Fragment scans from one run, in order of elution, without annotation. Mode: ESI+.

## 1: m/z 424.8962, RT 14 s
90.9766 | 100
220.9346 | 64
221.9373 | 3
288.9215 | 35

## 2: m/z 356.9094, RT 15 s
90.9766 | 100
220.9345 | 59
221.9382 | 2
288.9212 | 24

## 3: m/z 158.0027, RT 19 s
55.9349 | 23
70.9421 | 3
72.9375 | 4
78.9973 | 9
79.0214 | 64
81.0170 | 4
84.9598 | 27
88.9684 | 7
90.9477 | 6
90.9767 | 3
97.0076 | 34
102.9701 | 5
106.9919 | 52
107.9502 | 4
111.0803 | 3
111.9683 | 18
113.9638 | 3
115.9640 | 5
125.0025 | 100
125.9609 | 5
128.9507 | 31
129.9788 | 7
130.9821 | 5
135.9453 | 14
140.1069 | 4
144.9973 | 5
146.9614 | 16
153.9558 | 9

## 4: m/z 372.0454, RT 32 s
140.0682 | 3
232.0733 | 34
233.0768 | 6
260.0678 | 100
261.0712 | 17
278.0781 | 3
304.0559 | 4

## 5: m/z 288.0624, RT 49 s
61.0603 | 3
84.9596 | 4
90.9766 | 100
111.0434 | 4
137.1776 | 3
208.8835 | 6
218.9546 | 3
220.9343 | 31
224.0922 | 4
237.9081 | 21
238.9147 | 3
264.8716 | 4
265.9016 | 6
288.0613 | 6

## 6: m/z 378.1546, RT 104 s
94.1023 | 2
117.0666 | 3
188.1063 | 21
189.1138 | 6
228.1019 | 100
229.1044 | 15
288.1227 | 13
302.1375 | 10
328.1068 | 3
378.1547 | 12

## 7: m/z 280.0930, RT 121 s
92.0494 | 18
108.0443 | 28
109.0477 | 2
122.0712 | 4
124.0868 | 55
125.0905 | 5
156.0112 | 45
157.0149 | 5
158.0067 | 3
174.0216 | 2
186.0328 | 7
204.0436 | 100
205.0467 | 11
206.0384 | 6
213.1133 | 7
280.0932 | 19

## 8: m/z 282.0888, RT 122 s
68.0498 | 3
92.0494 | 17
93.0524 | 3
108.0443 | 28
109.0477 | 5
122.0712 | 5
124.0868 | 61
125.0906 | 9
156.0113 | 3
157.0149 | 5
158.0068 | 44
159.0103 | 5
176.0169 | 2
188.0279 | 4
204.0438 | 6
205.0467 | 11
206.0389 | 100
207.0425 | 9
213.1134 | 7
282.0894 | 17

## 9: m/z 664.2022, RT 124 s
137.0210 | 5
188.1067 | 2
207.0262 | 18
210.0889 | 100
211.0921 | 13
228.0995 | 78
229.1028 | 8
301.0728 | 5
323.0552 | 2
324.1205 | 9
340.0787 | 4
342.1312 | 18
343.1344 | 4
368.1102 | 17
369.1144 | 3
386.1209 | 72
387.1250 | 14

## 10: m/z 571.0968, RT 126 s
146.0688 | 3
226.0256 | 2
293.0131 | 17
301.0721 | 100
302.0749 | 14

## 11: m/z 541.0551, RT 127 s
92.0494 | 8
108.0443 | 17
116.0276 | 3
156.0112 | 100
157.0149 | 6
271.0313 | 61
272.0337 | 7

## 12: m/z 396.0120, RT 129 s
272.0006 | 5
290.0112 | 4
326.9887 | 19
345.0000 | 100
346.0022 | 13
363.0107 | 17
372.9953 | 4

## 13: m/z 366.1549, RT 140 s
90.9767 | 34
140.0678 | 5
192.1018 | 100
193.1048 | 10
206.1173 | 12
220.9344 | 5
334.1281 | 5
366.1541 | 3

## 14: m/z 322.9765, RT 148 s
61.0254 | 5
138.0921 | 6
156.0114 | 11
174.8110 | 6
191.0944 | 10
206.1173 | 100
207.1209 | 10
312.9972 | 8

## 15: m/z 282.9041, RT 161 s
81.0699 | 3
179.0011 | 3
197.0132 | 12
220.0274 | 2
238.0860 | 100
239.1486 | 2

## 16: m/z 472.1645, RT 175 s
152.1068 | 4
162.0907 | 10
225.1393 | 13
226.1442 | 5
241.1340 | 3
246.7632 | 3
253.1329 | 13
254.1400 | 6
255.1425 | 3
269.1269 | 5
286.1298 | 6
333.7209 | 3
399.2766 | 3
444.1696 | 16
472.1649 | 100

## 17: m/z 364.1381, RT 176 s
57.0704 | 19
80.9479 | 5
84.8798 | 4
90.9766 | 28
112.0329 | 5
149.0232 | 21
158.9637 | 7
176.1074 | 19
216.1016 | 7
222.1123 | 11
258.1490 | 7
268.8560 | 5
272.0907 | 8
290.1018 | 6
318.9298 | 5
335.6720 | 5
364.1389 | 100

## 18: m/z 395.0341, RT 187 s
204.1021 | 4
222.1121 | 2
349.0269 | 9
352.0136 | 8
355.0448 | 20
364.1390 | 4
367.0382 | 100
368.0410 | 15
370.0240 | 8
385.0487 | 97
386.0516 | 14
395.0338 | 4

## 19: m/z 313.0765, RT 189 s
65.0389 | 3
68.0498 | 5
92.0494 | 26
93.0526 | 12
108.0443 | 49
109.0477 | 24
110.0597 | 3
127.0500 | 4
154.0609 | 4
155.0687 | 6
156.0112 | 50
156.0768 | 100
157.0149 | 41
157.0808 | 47
158.0066 | 38
158.0814 | 6
159.0107 | 2
173.0580 | 3
174.0619 | 4
218.0228 | 9
219.0260 | 8
220.0181 | 7
230.0791 | 3
231.0828 | 5
245.1031 | 13
246.1061 | 26
247.1088 | 3
313.0770 | 76

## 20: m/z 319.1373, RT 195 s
163.0995 | 7
189.9732 | 4
200.1061 | 7
228.1020 | 10
244.0604 | 3
272.0913 | 70
273.0945 | 18
274.0977 | 3
290.0671 | 9
290.1014 | 100
291.1049 | 25
292.1073 | 3
319.1354 | 10

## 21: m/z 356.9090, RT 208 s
80.9480 | 4
90.9767 | 100
95.9196 | 3
180.0648 | 4
220.9342 | 62
288.9223 | 23

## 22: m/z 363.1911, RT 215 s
57.0704 | 3
90.9767 | 4
149.0234 | 4
200.1069 | 3
228.1014 | 4
272.0913 | 68
273.0947 | 12
290.1017 | 100
291.1052 | 15
318.1332 | 3

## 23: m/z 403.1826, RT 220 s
54.9976 | 3
74.0967 | 40
97.9173 | 4
192.8203 | 3
214.9166 | 4
228.1016 | 4
232.9280 | 15
266.0807 | 19
272.2831 | 3
278.1896 | 8
283.3520 | 4
284.0907 | 24
302.1004 | 6
312.0854 | 90
312.1217 | 23
313.0898 | 21
313.1244 | 5
330.0970 | 100
330.1341 | 7
331.0983 | 15
358.1291 | 17

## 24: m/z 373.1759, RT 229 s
78.0280 | 2
90.9769 | 19
130.1699 | 3
282.0750 | 22
300.0858 | 100
301.0894 | 14
328.1176 | 15

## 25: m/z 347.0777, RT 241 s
80.9480 | 100
90.9767 | 28
121.0893 | 7
162.9135 | 8
220.9355 | 8
256.0601 | 43
274.0710 | 79
319.7033 | 7
342.8783 | 7
347.0779 | 83

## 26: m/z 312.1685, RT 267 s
57.0703 | 3
84.9596 | 8
90.9766 | 2
156.0113 | 3
156.0769 | 4
174.8997 | 3
192.9100 | 8
210.0905 | 4
210.9202 | 2
220.9059 | 4
230.8903 | 2
248.8998 | 28
266.0806 | 100
266.9103 | 11
267.0840 | 22
267.1125 | 19
268.1168 | 2
284.0912 | 47
285.0948 | 11

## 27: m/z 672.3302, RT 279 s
268.0963 | 100
269.0995 | 15
286.1066 | 28
287.1098 | 4
314.1376 | 35
315.1410 | 7

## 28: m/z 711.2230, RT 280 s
298.0738 | 4
316.0850 | 13
328.0847 | 3
334.0954 | 3
346.0959 | 2
360.0747 | 2
370.0594 | 6
398.0909 | 100
399.0940 | 20
416.1013 | 19
417.1047 | 4

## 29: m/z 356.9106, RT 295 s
69.9807 | 3
80.9478 | 5
90.9766 | 100
99.0740 | 3
179.8796 | 3
220.9345 | 61
288.9206 | 26
309.8998 | 4
339.2293 | 3

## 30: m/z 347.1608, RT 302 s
68.0459 | 3
80.9479 | 18
82.9450 | 3
90.9768 | 43
347.1610 | 100

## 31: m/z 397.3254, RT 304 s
56.8946 | 3
80.9480 | 4
89.0597 | 5
90.9766 | 15
133.0860 | 4
198.0131 | 4
217.2551 | 4
236.0361 | 4
242.8818 | 4
357.1465 | 5
377.9244 | 4
379.3139 | 100
380.3169 | 34
397.3247 | 38

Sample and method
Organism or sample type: Mus musculus
Acquired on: Q Exactive
Sample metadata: run type: standard; material: feces; method: C18 UHPLC, Q Exactive, positive mode; strain: C57BL/6N
Study: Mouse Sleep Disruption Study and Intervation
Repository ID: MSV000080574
